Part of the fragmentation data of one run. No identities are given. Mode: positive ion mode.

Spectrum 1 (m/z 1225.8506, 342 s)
819.576 (36), 818.572 (141), 817.569 (258), 801.565 (11), 800.562 (41), 799.558 (77), 782.551 (13), 781.549 (25), 392.282 (18), 391.278 (72), 375.275 (36), 374.272 (261), 373.268 (999), 357.264 (19), 356.261 (145), 355.258 (575), 337.248 (18)

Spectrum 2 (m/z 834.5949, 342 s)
818.574 (17), 817.568 (34), 799.558 (13), 449.280 (19), 432.274 (33), 431.270 (409), 428.320 (13), 427.318 (82), 426.315 (292), 392.282 (24), 391.279 (86), 375.275 (32), 374.272 (257), 373.268 (977), 357.264 (31), 356.262 (248), 355.258 (999), 337.248 (36), 319.238 (14), 245.149 (14), 221.134 (11), 177.109 (36), 146.092 (17), 133.084 (71), 124.079 (19), 102.066 (13), 89.059 (32), 87.043 (13)

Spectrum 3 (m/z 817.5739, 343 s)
391.280 (15), 375.277 (23), 374.273 (156), 373.270 (569), 357.266 (34), 356.263 (268), 355.260 (999), 338.253 (11), 337.249 (44), 319.239 (17), 245.151 (23), 213.162 (13), 133.085 (17)

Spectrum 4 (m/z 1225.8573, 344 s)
819.580 (43), 818.576 (121), 817.572 (244), 801.567 (13), 800.567 (38), 799.564 (69), 782.556 (11), 781.553 (25), 392.285 (18), 391.280 (72), 375.277 (40), 374.273 (256), 373.270 (999), 357.265 (26), 356.263 (141), 355.260 (580), 337.248 (17)

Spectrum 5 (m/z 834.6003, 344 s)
817.576 (22), 432.278 (24), 431.272 (290), 429.256 (21), 427.320 (74), 426.317 (277), 392.283 (22), 391.280 (83), 375.276 (41), 374.273 (235), 373.270 (909), 357.266 (30), 356.263 (267), 355.260 (999), 337.249 (48), 232.127 (18), 221.138 (26), 210.113 (18), 188.102 (26), 177.111 (99), 166.088 (46), 146.092 (34), 144.076 (38), 133.084 (176), 124.079 (38), 102.067 (36), 89.059 (78), 87.043 (36)

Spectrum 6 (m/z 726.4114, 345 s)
265.155 (37), 221.132 (128), 210.110 (49), 199.120 (39), 190.115 (44), 188.098 (62), 178.111 (38), 177.107 (502), 175.091 (69), 168.102 (93), 166.085 (103), 159.098 (42), 155.095 (115), 146.090 (244), 144.073 (116), 134.086 (59), 133.082 (999), 131.067 (73), 124.077 (449), 117.088 (71), 115.072 (224), 113.057 (49), 102.065 (363), 101.057 (46), 89.057 (639), 87.042 (183), 80.053 (129), 73.027 (133)

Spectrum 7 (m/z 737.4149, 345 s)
232.122 (33), 221.132 (124), 210.111 (50), 199.119 (53), 190.115 (57), 188.098 (88), 178.111 (47), 177.107 (531), 175.091 (67), 168.102 (93), 166.086 (112), 159.097 (36), 155.095 (126), 146.090 (249), 144.073 (125), 134.085 (61), 133.082 (999), 131.066 (76), 124.077 (398), 117.088 (73), 115.072 (216), 113.057 (42), 102.065 (356), 101.057 (36), 89.058 (583), 87.042 (175), 80.053 (120), 73.027 (122)

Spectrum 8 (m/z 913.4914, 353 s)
599.378 (161), 442.364 (329), 441.360 (999), 424.353 (310), 423.351 (953), 405.340 (123), 383.319 (87), 247.200 (70), 221.184 (107), 219.169 (90), 217.189 (115), 207.169 (85), 203.174 (189), 189.159 (78), 177.159 (76), 177.107 (271), 166.084 (76), 159.024 (103), 147.061 (143), 146.089 (88), 144.073 (71), 141.014 (192), 133.082 (451), 129.051 (85), 124.077 (127), 115.072 (213), 102.065 (159), 89.057 (261)

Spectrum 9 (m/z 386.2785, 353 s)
386.279 (999), 327.208 (57), 184.172 (38), 183.170 (370), 173.127 (20), 166.163 (28), 165.160 (287), 161.127 (21), 159.110 (25), 157.096 (25), 145.099 (22), 145.044 (26), 144.098 (197), 135.111 (22), 133.098 (24), 123.112 (206), 123.077 (33), 121.098 (25), 110.101 (40), 109.099 (576), 97.097 (63), 97.062 (48), 96.086 (39), 95.083 (729), 85.026 (86), 83.083 (82), 81.069 (93), 67.053 (33)

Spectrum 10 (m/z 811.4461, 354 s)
439.341 (80), 232.122 (76), 221.132 (223), 210.109 (87), 205.065 (192), 188.097 (146), 177.108 (603), 175.091 (86), 175.056 (251), 168.102 (110), 166.085 (182), 155.095 (132), 146.090 (181), 145.046 (135), 144.074 (229), 134.085 (99), 133.082 (999), 131.066 (98), 127.035 (83), 124.077 (335), 117.087 (93), 115.072 (818), 113.057 (84), 102.065 (203), 89.058 (581), 87.042 (154), 80.052 (86), 73.027 (98)

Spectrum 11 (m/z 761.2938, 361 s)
477.171 (51), 476.169 (277), 475.166 (999), 458.158 (24), 457.156 (72), 301.151 (22), 300.139 (31), 299.136 (160), 283.141 (15), 242.135 (12), 241.131 (95), 224.105 (16), 177.111 (18), 133.085 (36), 124.080 (12), 89.059 (23)

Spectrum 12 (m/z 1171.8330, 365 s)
783.276 (45), 782.563 (26), 781.556 (49), 475.170 (12), 413.260 (13), 393.289 (54), 392.286 (247), 391.283 (973), 391.228 (10), 375.279 (39), 374.276 (217), 373.273 (999), 357.275 (28), 356.265 (129), 355.262 (521), 338.253 (25), 337.253 (88), 165.128 (10), 133.087 (11)

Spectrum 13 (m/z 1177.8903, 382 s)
786.598 (13), 785.595 (25), 393.302 (19), 376.294 (31), 375.291 (113), 359.287 (34), 358.284 (264), 357.281 (999), 339.270 (34)

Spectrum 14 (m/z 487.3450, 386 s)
487.343 (999), 469.334 (80), 317.214 (116), 277.143 (67), 267.122 (120), 235.171 (139), 233.157 (147), 189.167 (117), 187.148 (92), 175.149 (180), 173.131 (95), 173.080 (67), 149.096 (86), 145.102 (90), 139.076 (105), 137.058 (83), 135.117 (74), 133.103 (103), 125.098 (76), 125.061 (76), 123.116 (67), 123.082 (103), 121.065 (70), 119.086 (72), 109.102 (67), 109.067 (85), 107.085 (89), 95.050 (67)

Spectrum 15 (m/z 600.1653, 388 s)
600.165 (115), 456.121 (111), 455.127 (87), 454.125 (339), 422.170 (35), 413.136 (63), 412.133 (332), 411.138 (305), 410.134 (999), 408.116 (20), 394.122 (22), 393.128 (26), 392.123 (71), 337.105 (21), 296.069 (70), 295.074 (52), 294.070 (279), 292.091 (40), 280.074 (36), 279.081 (50), 278.076 (152), 276.061 (50), 268.072 (63), 267.078 (42), 266.075 (210), 143.050 (81), 117.070 (29), 115.055 (39)

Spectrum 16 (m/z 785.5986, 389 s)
397.198 (21), 375.286 (31), 374.281 (58), 373.276 (216), 359.288 (34), 358.286 (298), 357.281 (999), 356.270 (225), 355.267 (548), 339.271 (69), 338.259 (71), 337.255 (185), 319.245 (29), 275.201 (41), 261.189 (22), 247.171 (21), 243.213 (24), 215.183 (41), 209.080 (27), 207.138 (35), 201.165 (22), 195.139 (25), 189.164 (23), 175.152 (45), 161.135 (43), 147.117 (22), 133.087 (25), 123.043 (27)

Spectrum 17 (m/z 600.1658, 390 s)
600.165 (88), 456.122 (95), 455.127 (113), 454.124 (306), 413.134 (65), 412.133 (338), 411.137 (322), 410.134 (999), 408.119 (22), 394.119 (20), 393.128 (25), 392.123 (87), 296.069 (83), 295.076 (58), 294.071 (286), 292.092 (77), 280.074 (40), 279.080 (57), 278.076 (123), 277.066 (24), 276.061 (39), 268.072 (59), 267.078 (34), 266.075 (184), 163.076 (27), 143.050 (56), 117.070 (27), 115.055 (36)

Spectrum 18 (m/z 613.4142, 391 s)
600.202 (167), 472.171 (53), 454.160 (999), 436.115 (66), 421.348 (72), 414.126 (72), 412.113 (47), 369.191 (36), 308.086 (45), 292.092 (968), 280.093 (32), 279.084 (149), 278.075 (135), 235.133 (34), 201.163 (36), 195.101 (36), 181.083 (52), 177.116 (46), 175.061 (47), 165.092 (41), 163.076 (304), 145.066 (103), 137.060 (45), 133.087 (74), 123.083 (37), 123.044 (73), 119.087 (36), 89.060 (62)

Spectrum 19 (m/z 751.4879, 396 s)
751.488 (999), 749.388 (20), 680.471 (23), 679.467 (93), 329.162 (25), 311.150 (15), 267.122 (15), 237.111 (20), 223.096 (26), 211.097 (19), 209.082 (32), 197.080 (23), 195.101 (19), 193.092 (14), 181.086 (15), 157.086 (16), 146.096 (14), 139.075 (15), 137.097 (16), 137.058 (25), 133.087 (49), 131.072 (23), 123.081 (19), 123.043 (39), 113.062 (15), 99.045 (21), 97.066 (19), 89.061 (39)

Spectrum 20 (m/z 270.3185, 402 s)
270.318 (999), 211.097 (18), 191.110 (17), 187.225 (37), 186.223 (409), 179.106 (22), 175.113 (18), 169.088 (26), 167.112 (21), 157.018 (19), 153.092 (20), 151.114 (24), 149.098 (27), 147.118 (19), 139.077 (28), 137.095 (29), 135.120 (14), 123.082 (103), 121.102 (20), 119.087 (19), 111.046 (22), 109.102 (30), 107.087 (37), 102.129 (45), 100.113 (20), 97.066 (25), 91.055 (22), 81.071 (20)

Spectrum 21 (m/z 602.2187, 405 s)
443.184 (51), 442.181 (306), 441.187 (228), 440.183 (828), 425.172 (86), 424.171 (292), 423.176 (330), 422.172 (999), 398.135 (41), 382.135 (47), 380.125 (34), 294.090 (171), 293.095 (122), 292.092 (592), 281.078 (44), 280.075 (187), 279.080 (188), 278.076 (706), 277.068 (38), 276.062 (61), 181.085 (44), 165.092 (39), 157.103 (83), 143.087 (39), 133.088 (57), 131.086 (102), 123.083 (35), 123.045 (33)

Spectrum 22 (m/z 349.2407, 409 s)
349.238 (64), 347.258 (27), 347.191 (29), 331.163 (19), 293.175 (20), 293.139 (28), 291.159 (38), 291.123 (29), 237.111 (23), 205.127 (19), 203.106 (37), 189.092 (31), 171.119 (19), 166.097 (118), 165.093 (999), 147.080 (19), 138.101 (28), 137.097 (120), 135.084 (21), 123.082 (90), 123.044 (36), 121.102 (19), 121.066 (37), 109.104 (54), 103.042 (19), 97.068 (19), 95.086 (41), 91.057 (19)

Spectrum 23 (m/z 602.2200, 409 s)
443.185 (23), 442.183 (113), 441.188 (111), 440.183 (347), 425.175 (96), 424.172 (347), 423.176 (369), 422.172 (999), 398.136 (21), 380.125 (47), 318.108 (46), 306.109 (21), 295.093 (28), 294.090 (151), 293.096 (124), 292.093 (556), 281.080 (39), 280.076 (168), 279.081 (147), 278.076 (585), 277.071 (26), 276.061 (55), 197.081 (24), 157.104 (73), 143.086 (53), 133.087 (21), 131.088 (118), 123.043 (40)

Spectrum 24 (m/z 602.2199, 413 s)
586.207 (41), 585.211 (34), 584.209 (98), 458.176 (66), 457.181 (50), 456.179 (176), 441.174 (32), 440.168 (153), 439.172 (145), 438.168 (515), 436.120 (36), 422.171 (50), 318.111 (29), 308.088 (44), 295.093 (37), 294.090 (297), 293.096 (194), 292.093 (999), 281.082 (35), 280.075 (125), 279.081 (130), 278.077 (485), 276.061 (43), 173.099 (41), 159.082 (42), 149.098 (39), 148.086 (41), 147.083 (489)

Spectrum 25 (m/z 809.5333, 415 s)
809.534 (999), 807.421 (12), 739.521 (10), 738.505 (12), 737.510 (41), 279.126 (10), 267.123 (11), 255.124 (13), 237.113 (23), 235.131 (12), 223.099 (10), 211.097 (11), 209.075 (16), 197.081 (23), 181.087 (15), 165.054 (10), 139.074 (13), 137.063 (15), 133.088 (17), 125.061 (13), 124.086 (12), 123.082 (25), 123.044 (20), 113.061 (15), 99.046 (10), 97.066 (12), 95.051 (12), 89.062 (13)

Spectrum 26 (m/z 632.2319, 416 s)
616.218 (59), 615.223 (56), 614.220 (149), 486.187 (33), 471.182 (68), 470.176 (228), 469.183 (295), 468.178 (821), 453.158 (23), 428.144 (48), 427.130 (22), 426.133 (52), 294.090 (98), 293.096 (42), 292.093 (316), 280.076 (31), 279.082 (45), 278.076 (104), 203.109 (31), 190.102 (66), 189.095 (27), 179.109 (149), 178.097 (130), 177.093 (999), 146.070 (31), 145.067 (260), 137.060 (34), 117.072 (50)

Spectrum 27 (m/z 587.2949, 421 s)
558.019 (13), 466.227 (14), 465.230 (66), 464.225 (208), 329.162 (22), 303.174 (72), 302.159 (23), 301.158 (175), 300.146 (210), 299.144 (999), 298.129 (13), 297.128 (73), 285.126 (14), 271.152 (27), 267.124 (15), 209.084 (13), 197.082 (21), 181.108 (40), 181.087 (17), 180.105 (342), 165.093 (13), 151.076 (13), 137.061 (21), 133.088 (19), 124.079 (24), 123.082 (13), 123.044 (18), 89.061 (13)

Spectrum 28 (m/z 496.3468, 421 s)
496.346 (163), 439.333 (36), 313.282 (46), 295.162 (47), 267.127 (57), 251.130 (55), 237.113 (53), 205.124 (45), 197.079 (50), 193.086 (61), 185.081 (51), 184.076 (999), 181.086 (49), 179.108 (35), 165.092 (222), 165.054 (35), 163.073 (51), 159.120 (45), 137.059 (49), 135.120 (51), 125.002 (93), 123.119 (60), 123.083 (57), 123.043 (71), 119.087 (42), 111.080 (37), 104.108 (164), 97.068 (50)

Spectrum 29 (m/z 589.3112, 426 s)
467.245 (48), 466.242 (152), 464.227 (14), 304.175 (15), 303.174 (75), 302.163 (191), 301.160 (999), 300.147 (25), 299.144 (127), 273.165 (18), 238.078 (10), 181.107 (33), 180.105 (275), 124.078 (12), 122.062 (14)

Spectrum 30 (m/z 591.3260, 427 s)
468.250 (11), 467.244 (47), 466.241 (153), 304.176 (15), 303.173 (95), 302.163 (202), 301.160 (999), 300.148 (17), 299.144 (86), 273.165 (22), 238.079 (11), 181.108 (33), 180.105 (313), 124.079 (15), 122.061 (12)

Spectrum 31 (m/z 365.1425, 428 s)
365.141 (999), 363.259 (87), 363.218 (82), 347.266 (68), 307.162 (108), 243.105 (86), 235.136 (65), 211.148 (49), 210.143 (48), 209.079 (64), 195.102 (61), 193.088 (48), 191.104 (61), 181.086 (79), 169.102 (103), 163.073 (72), 161.136 (52), 161.098 (65), 137.098 (109), 135.117 (48), 135.081 (65), 133.101 (58), 123.119 (96), 123.081 (165), 121.105 (63), 121.062 (69), 105.034 (61), 97.065 (71)

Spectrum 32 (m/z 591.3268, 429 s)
467.246 (48), 466.240 (143), 465.226 (13), 365.143 (23), 329.162 (11), 304.177 (20), 303.173 (118), 302.162 (203), 301.160 (999), 300.147 (36), 299.143 (141), 273.167 (14), 238.079 (14), 193.086 (10), 181.107 (35), 180.105 (314), 137.060 (11), 133.086 (12), 124.080 (21), 123.082 (11), 123.045 (11), 97.066 (13), 89.061 (15)

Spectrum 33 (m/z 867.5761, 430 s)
867.578 (999), 865.468 (12), 864.501 (13), 796.560 (17), 795.549 (29), 501.267 (14), 471.225 (15), 459.226 (11), 403.202 (13), 307.117 (12), 295.157 (12), 267.128 (13), 255.129 (13), 253.109 (18), 237.109 (11), 209.081 (31), 197.081 (26), 181.087 (21), 177.114 (12), 153.055 (12), 139.077 (11), 139.038 (12), 137.059 (17), 133.089 (16), 131.072 (32), 123.083 (16), 123.045 (16), 97.067 (22)

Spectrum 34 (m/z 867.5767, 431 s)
867.578 (999), 796.556 (27), 795.562 (34), 461.237 (15), 459.227 (23), 433.220 (13), 309.135 (13), 267.130 (20), 265.105 (12), 253.106 (13), 237.119 (15), 223.097 (21), 209.120 (13), 209.079 (24), 197.082 (23), 193.090 (12), 188.109 (14), 181.087 (24), 137.098 (15), 137.059 (31), 133.088 (23), 131.074 (30), 123.083 (22), 123.045 (27), 113.061 (13), 111.045 (14), 101.061 (12), 97.069 (14)

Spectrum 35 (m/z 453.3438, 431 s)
435.332 (379), 299.205 (306), 287.198 (160), 285.191 (234), 271.173 (141), 259.173 (999), 237.112 (205), 213.167 (156), 209.082 (240), 201.168 (249), 199.153 (162), 193.087 (259), 189.167 (180), 187.152 (199), 173.136 (148), 161.134 (376), 159.119 (242), 149.134 (361), 147.120 (324), 139.078 (168), 135.119 (256), 123.119 (148), 123.081 (229), 119.088 (140), 109.103 (251), 109.066 (162), 107.087 (278), 95.087 (254)

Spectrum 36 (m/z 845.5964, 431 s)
501.367 (108), 441.222 (65), 367.177 (71), 295.156 (75), 267.132 (63), 255.124 (71), 253.152 (69), 253.110 (71), 239.093 (88), 237.112 (73), 223.101 (90), 209.121 (61), 209.083 (118), 197.081 (93), 195.102 (115), 193.085 (77), 181.088 (80), 179.108 (66), 175.138 (102), 163.076 (134), 137.061 (97), 132.078 (99), 131.072 (999), 123.082 (91), 123.044 (131), 117.094 (80), 103.077 (113), 97.067 (82)

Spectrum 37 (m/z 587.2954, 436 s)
466.240 (46), 465.229 (78), 464.225 (240), 442.147 (13), 441.156 (14), 440.147 (40), 329.166 (12), 303.176 (36), 302.163 (67), 301.159 (345), 300.147 (217), 299.144 (999), 298.131 (14), 297.128 (67), 294.073 (19), 285.128 (20), 255.123 (13), 241.134 (13), 237.113 (11), 209.081 (17), 197.081 (19), 181.107 (32), 181.086 (16), 180.105 (282), 137.058 (16), 129.072 (11), 123.044 (22), 122.063 (15)

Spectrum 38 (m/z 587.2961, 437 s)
466.236 (16), 465.229 (63), 464.225 (231), 304.178 (13), 303.175 (64), 302.163 (34), 301.159 (193), 300.147 (194), 299.144 (999), 297.129 (60), 285.130 (11), 181.108 (32), 180.105 (314)

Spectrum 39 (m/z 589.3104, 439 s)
465.228 (59), 464.226 (181), 304.178 (32), 303.175 (147), 301.156 (64), 300.147 (199), 299.144 (999), 298.132 (10), 297.129 (50), 181.108 (46), 180.105 (391), 124.078 (23)

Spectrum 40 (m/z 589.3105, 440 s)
465.228 (49), 464.225 (170), 304.179 (26), 303.175 (138), 301.156 (41), 300.147 (197), 299.144 (999), 298.131 (13), 297.128 (57), 271.148 (10), 181.108 (51), 180.105 (410), 124.078 (30)

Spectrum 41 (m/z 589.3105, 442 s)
466.235 (11), 465.229 (48), 464.226 (171), 304.179 (25), 303.175 (138), 302.162 (10), 301.156 (55), 300.147 (184), 299.144 (999), 298.133 (14), 297.128 (66), 285.132 (11), 181.108 (54), 181.085 (12), 180.104 (433), 124.077 (27), 123.044 (18)

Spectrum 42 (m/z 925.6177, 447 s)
925.620 (999), 923.478 (55), 923.027 (149), 922.026 (391), 826.567 (28), 825.574 (48), 557.301 (27), 323.155 (31), 309.128 (27), 255.124 (41), 251.129 (27), 251.096 (33), 237.113 (45), 223.095 (41), 211.098 (35), 209.080 (41), 197.081 (44), 195.102 (71), 181.087 (27), 179.071 (30), 177.116 (34), 137.097 (41), 133.087 (49), 131.072 (43), 124.050 (31), 123.080 (71), 123.044 (36), 113.063 (32)

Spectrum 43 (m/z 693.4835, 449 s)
693.486 (999), 691.352 (46), 377.233 (32), 297.245 (45), 293.176 (31), 280.239 (157), 279.236 (664), 261.225 (81), 255.122 (46), 253.144 (36), 247.211 (30), 237.114 (39), 209.079 (40), 181.126 (45), 179.071 (37), 177.116 (34), 155.109 (36), 137.060 (54), 133.088 (64), 131.075 (48), 123.082 (83), 123.043 (65), 113.098 (42), 111.081 (42), 103.041 (49), 97.068 (35), 95.088 (34), 87.047 (35)

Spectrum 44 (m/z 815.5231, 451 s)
815.524 (999), 813.539 (16), 813.408 (24), 455.230 (16), 443.230 (14), 325.167 (13), 295.160 (13), 277.144 (14), 271.122 (14), 267.125 (22), 253.108 (19), 237.116 (19), 235.132 (14), 223.096 (21), 209.118 (15), 209.081 (16), 197.083 (16), 195.103 (23), 193.087 (20), 183.103 (15), 181.087 (20), 169.087 (12), 165.092 (19), 139.009 (13), 133.089 (13), 123.083 (19), 123.044 (37), 89.062 (22)

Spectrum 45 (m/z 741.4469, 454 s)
741.450 (999), 739.485 (60), 738.982 (67), 738.495 (101), 425.214 (35), 409.190 (36), 397.192 (38), 385.189 (45), 381.187 (51), 367.171 (33), 351.181 (45), 341.165 (31), 293.172 (31), 253.111 (46), 237.114 (71), 223.099 (34), 211.095 (36), 209.081 (77), 197.081 (56), 195.103 (56), 193.086 (63), 181.087 (68), 177.093 (32), 137.058 (60), 133.088 (54), 123.083 (45), 123.045 (96), 89.063 (65)

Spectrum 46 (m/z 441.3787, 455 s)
423.367 (483), 247.210 (298), 245.193 (298), 229.198 (999), 227.182 (313), 203.182 (555), 201.168 (656), 189.166 (325), 187.151 (539), 177.167 (426), 175.151 (478), 173.135 (410), 165.093 (348), 163.150 (470), 161.135 (579), 159.118 (470), 149.134 (346), 147.119 (363), 145.103 (287), 137.135 (528), 135.118 (654), 133.103 (392), 123.119 (306), 121.103 (444), 119.088 (378), 109.103 (345), 107.087 (460), 95.087 (881)

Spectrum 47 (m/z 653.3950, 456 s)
653.395 (999), 651.412 (31), 650.460 (33), 595.388 (24), 355.195 (23), 353.163 (22), 351.181 (24), 337.186 (30), 323.151 (22), 291.160 (30), 255.123 (24), 251.129 (24), 239.085 (28), 238.078 (176), 209.081 (29), 197.081 (30), 195.066 (22), 181.088 (30), 180.034 (33), 177.114 (30), 165.093 (37), 163.072 (28), 152.039 (21), 137.059 (48), 133.088 (55), 123.080 (35), 123.043 (57), 89.062 (32)

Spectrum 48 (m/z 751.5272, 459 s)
751.527 (999), 407.208 (5), 395.169 (6), 351.186 (6), 329.161 (6), 267.122 (6), 255.125 (7), 237.115 (8), 223.095 (5), 197.082 (9), 193.085 (8), 181.087 (10), 177.115 (10), 137.058 (9), 133.089 (8), 123.083 (5), 123.043 (10), 117.093 (6), 115.077 (6), 113.059 (6), 97.066 (7)

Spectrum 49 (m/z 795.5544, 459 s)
795.555 (999), 455.240 (7), 437.224 (8), 425.222 (7), 403.205 (7), 381.197 (8), 311.149 (7), 309.169 (7), 307.268 (8), 295.154 (7), 271.118 (7), 253.112 (9), 251.127 (7), 237.114 (9), 211.096 (6), 209.084 (7), 197.081 (15), 188.107 (8), 181.086 (12), 179.106 (7), 177.114 (11), 165.054 (10), 137.059 (14), 133.088 (15), 131.072 (12), 123.082 (7), 123.043 (15), 102.069 (9)

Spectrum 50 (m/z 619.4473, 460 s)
619.447 (999), 559.025 (10), 558.023 (76), 541.017 (20), 540.013 (223), 478.992 (8), 477.997 (77), 476.001 (46), 457.988 (14), 455.993 (39), 415.978 (26), 413.982 (34), 395.971 (16), 393.976 (55), 391.981 (8), 353.962 (9), 351.965 (17), 349.969 (8), 333.952 (10), 331.959 (32), 329.961 (10), 290.931 (15), 289.946 (14), 287.951 (8), 269.940 (11), 245.942 (8), 186.967 (8), 133.087 (8)

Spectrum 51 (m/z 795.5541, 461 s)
795.554 (999), 792.666 (8), 792.480 (12), 415.200 (8), 329.166 (8), 323.147 (8), 307.265 (19), 271.117 (9), 267.122 (9), 255.121 (8), 237.113 (16), 232.134 (8), 221.116 (10), 209.081 (13), 197.079 (12), 195.104 (8), 193.084 (10), 181.085 (14), 179.108 (7), 177.115 (10), 166.092 (10), 155.106 (8), 133.087 (24), 123.082 (11), 123.044 (19), 113.062 (11), 99.046 (8), 89.062 (11)

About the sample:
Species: Homo sapiens
MS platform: maXis
Study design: Untargeted LC-MS/MS of human fecal swab extracts to test swab collection and wash extraction for a feeding study. Samples are fecal swabs, run with extraction blanks and standard mixes.
Extract: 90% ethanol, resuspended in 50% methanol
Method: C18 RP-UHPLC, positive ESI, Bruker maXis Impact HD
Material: feces (swab extract)
Title: feeding study
Keywords: human, fecal, swab wash test
